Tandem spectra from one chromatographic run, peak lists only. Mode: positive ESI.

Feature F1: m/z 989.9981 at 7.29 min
over 33% | 505.0500; 547.0424
8 to 33% | 378.0171; 420.0627; 506.0560; 548.0464
up to 8% | 317.9690; 360.0087; 421.0352; 507.0852; 549.0786

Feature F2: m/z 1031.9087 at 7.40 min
over 33% | 547.0559
8 to 33% | 420.0020; 548.0283
up to 8% | 359.9746; 549.0297

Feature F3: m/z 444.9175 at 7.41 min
over 33% | 223.0365
8 to 33% | 181.0961; 403.1762; 415.1626; 421.8310; 425.2207; 427.1958
up to 8% | 177.1230; 224.1018; 234.9539; 365.9136; 409.1505; 423.8059; 424.8165; 426.2859; 428.1144; 441.8591; 442.3076

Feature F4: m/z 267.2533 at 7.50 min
over 33% | 111.0781; 125.0799; 136.1071; 139.0229; 168.0518; 183.0522; 205.0586; 207.0466; 208.0778; 250.0351
8 to 33% | 107.1363; 135.1130; 167.0285; 169.0565; 173.0376; 197.0367; 218.0351; 235.0117

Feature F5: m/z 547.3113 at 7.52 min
over 33% | 385.2209
8 to 33% | 367.2255; 386.2185; 420.0219
up to 8% | 359.9817; 368.2069; 422.0347

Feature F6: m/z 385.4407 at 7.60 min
over 33% | 367.2167
8 to 33% | 231.1041; 321.2471; 339.2272; 349.2057; 368.1716
up to 8% | 135.1298; 149.1033; 189.1854; 201.1113; 203.1017; 215.1617; 261.0319; 267.1245; 291.1613; 309.1135; 337.1342; 366.2854

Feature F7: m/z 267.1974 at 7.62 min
over 33% | 139.0658; 183.1032; 207.0817; 208.0744; 235.0229; 250.0856
8 to 33% | 121.1028; 123.0486; 125.1077; 149.0117; 155.0216; 166.9834; 168.0828; 169.0483; 189.9877; 195.0929; 201.1255; 233.0206

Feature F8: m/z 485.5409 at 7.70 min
over 33% | 457.1430
8 to 33% | 358.1095; 439.1777; 443.1482; 458.1443
up to 8% | 153.0588; 181.1054; 209.0812; 227.0507; 381.1643; 397.1680; 415.1671; 425.1050; 429.1987; 441.1453; 442.1252; 444.1306; 459.1522

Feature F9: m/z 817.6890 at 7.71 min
over 33% | 460.2035; 690.2637; 799.2997
8 to 33% | 396.2521; 414.2486; 424.2309; 442.2166; 461.2487; 691.2333; 800.3141
up to 8% | 326.1683; 343.1977; 372.1524; 390.2465; 443.2005; 672.2678; 771.1990; 798.4093

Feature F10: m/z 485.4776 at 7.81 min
over 33% | 457.1718
8 to 33% | 358.0954; 443.1421; 458.1336
up to 8% | 153.0591; 227.0746; 231.0853; 237.0755; 359.1187; 397.1234; 425.1744; 429.1945; 439.1957; 440.2332; 441.1770; 444.1089; 459.0973; 467.1642

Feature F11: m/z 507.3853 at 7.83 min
over 33% | 380.1257
8 to 33% | 253.0112; 381.0599
up to 8% | 320.0379; 382.0858; 447.1642; 448.1617; 463.2716; 479.1271; 488.1684; 489.0089; 489.3087; 490.1511; 491.1461

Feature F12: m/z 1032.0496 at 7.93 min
over 33% | 547.0305
8 to 33% | 420.0468; 548.0413
up to 8% | 360.0147; 549.0525

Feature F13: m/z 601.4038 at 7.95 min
over 33% | 583.0643
8 to 33% | 584.0229; 585.0315

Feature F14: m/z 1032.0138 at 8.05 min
over 33% | 547.0539
8 to 33% | 420.0304; 548.0560
up to 8% | 359.9783; 487.0582; 549.0047

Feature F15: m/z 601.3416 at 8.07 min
over 33% | 583.0538; 584.0285
8 to 33% | 582.1274; 584.9771
up to 8% | 175.0980; 233.0232; 267.0757; 300.9810; 525.0731; 539.0699; 542.4785; 543.3175; 562.1321; 564.1535; 565.1818; 566.1272; 567.9330; 585.2799

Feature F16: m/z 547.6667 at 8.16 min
over 33% | 420.0301; 422.0141
8 to 33% | 292.9132; 294.9421; 359.9922; 361.9784; 421.0255; 487.0493
up to 8% | 300.0083; 301.9865; 360.9680; 389.2690; 401.9903; 489.0498; 528.2049; 529.2316; 530.2897; 539.2730

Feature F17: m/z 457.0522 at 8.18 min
over 33% | 235.0973; 343.0352; 437.1957; 439.2088; 440.2495
8 to 33% | 359.2437; 419.2052; 421.2128; 422.2218; 438.2199
up to 8% | 236.0818; 321.1714; 341.2606; 401.1101; 403.2069; 409.2125; 413.2484; 420.2731

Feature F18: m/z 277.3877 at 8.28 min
over 33% | 175.1347; 207.1024; 217.1717; 221.1378; 241.1463; 259.1543
8 to 33% | 121.1227; 133.1169; 135.1307; 147.1224; 149.1428; 161.0900; 163.1546; 171.0979; 189.1183; 193.0937; 231.1932; 260.1686

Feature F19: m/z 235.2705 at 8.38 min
over 33% | 159.1085; 176.0946; 189.1054; 191.1022; 203.0691
8 to 33% | 131.0516; 147.0934; 157.0895; 175.1091; 185.0481; 193.0819; 207.1001; 217.0844
up to 8% | 119.1033; 133.1143; 161.0682; 165.1566; 179.0464

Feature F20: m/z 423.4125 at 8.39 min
over 33% | 351.0399; 369.0623; 407.1308
8 to 33% | 194.8413; 210.2093; 259.0849; 279.1652; 280.9594; 294.2757; 295.0816; 309.1471; 337.0536; 352.1160; 353.0842; 371.2743; 405.1884; 406.2290; 412.6782

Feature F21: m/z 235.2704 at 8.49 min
over 33% | 159.1125; 176.1279; 189.1093; 191.0945; 203.0837
8 to 33% | 131.0466; 147.1293; 157.1059; 175.0782; 179.1057; 185.0755; 207.0774; 217.1221
up to 8% | 117.0795; 135.1648; 150.9908; 161.0718; 193.1331

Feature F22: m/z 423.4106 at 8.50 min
over 33% | 387.1841; 404.2275; 405.1857
8 to 33% | 207.0301; 241.0915; 243.0509; 253.1194; 255.1186; 295.1017; 335.1672; 353.0893; 369.1603; 371.1643; 389.1754; 395.2747; 406.0682; 406.3129; 407.2264

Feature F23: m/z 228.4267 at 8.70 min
over 33% | 209.0684
8 to 33% | 143.1156; 166.0846; 171.1153; 176.9903; 184.2093; 184.9281; 208.0804; 210.0069
up to 8% | 167.1110

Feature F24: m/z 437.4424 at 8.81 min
over 33% | 303.0521
8 to 33% | 407.1107; 420.2628; 421.2662
up to 8% | 144.9904; 259.0458; 263.3069; 268.9594; 283.1469; 293.0922; 297.1468; 303.9952; 309.1119; 311.2414; 374.2990; 393.2297; 402.8972; 406.1092

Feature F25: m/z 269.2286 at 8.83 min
over 33% | 183.0842; 196.0844; 206.9590; 239.0845; 244.9906; 249.0343
8 to 33% | 109.0824; 141.1111; 181.0206; 195.0992; 209.0847; 226.1464; 250.7978; 251.1699; 255.0218
up to 8% | 233.1107

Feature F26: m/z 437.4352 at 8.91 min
over 33% | 303.0995
8 to 33% | 279.0517; 283.2156; 304.1458; 309.2659; 321.1093; 367.1489; 391.1796; 393.1810; 403.2025; 418.2672; 419.1548; 420.1292; 421.1508
up to 8% | 284.1236; 285.1478; 407.1448; 417.1494

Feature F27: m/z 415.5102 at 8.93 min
over 33% | 119.0583
8 to 33% | 120.1093; 127.0014; 133.0750; 277.0002; 295.0334; 397.1739
up to 8% | 117.1478; 144.9113; 151.0481; 247.0220; 259.0084; 279.0934; 296.2092; 386.2041; 395.0735; 396.1637; 398.0958

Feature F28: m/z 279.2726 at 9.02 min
over 33% | 127.0897; 135.0736; 149.0950; 243.2031; 261.1508
8 to 33% | 107.0632; 109.1192; 121.0259; 153.0996; 161.0842; 163.1134; 167.0583; 177.1035; 179.1110; 219.0422; 231.0770; 233.2334; 259.1761

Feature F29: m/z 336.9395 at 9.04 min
over 33% | 319.1960
8 to 33% | 195.1052; 205.0749; 229.9382; 236.0419; 254.8631; 265.1829; 277.1873; 291.1250; 307.1276; 317.2750; 318.1640; 319.9950
up to 8% | 198.8681; 206.9770; 237.1631; 258.0002; 262.1339

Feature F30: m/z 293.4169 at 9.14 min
over 33% | 137.0357; 165.0773; 275.1773
8 to 33% | 109.0681; 147.0232; 163.1271; 173.0972; 187.0204; 191.0524; 229.2035; 239.1132; 257.1313; 276.1103
up to 8% | 119.0778; 131.1131; 138.0746; 161.1346; 258.0694

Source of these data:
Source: Fungi
MS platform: amaZon X
Preparation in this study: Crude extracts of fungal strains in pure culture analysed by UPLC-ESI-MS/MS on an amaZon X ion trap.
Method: UPLC-ESI-MS/MS, amaZon X
Setting: root endosphere isolate
Material: crude extract of pure fungal culture
Project: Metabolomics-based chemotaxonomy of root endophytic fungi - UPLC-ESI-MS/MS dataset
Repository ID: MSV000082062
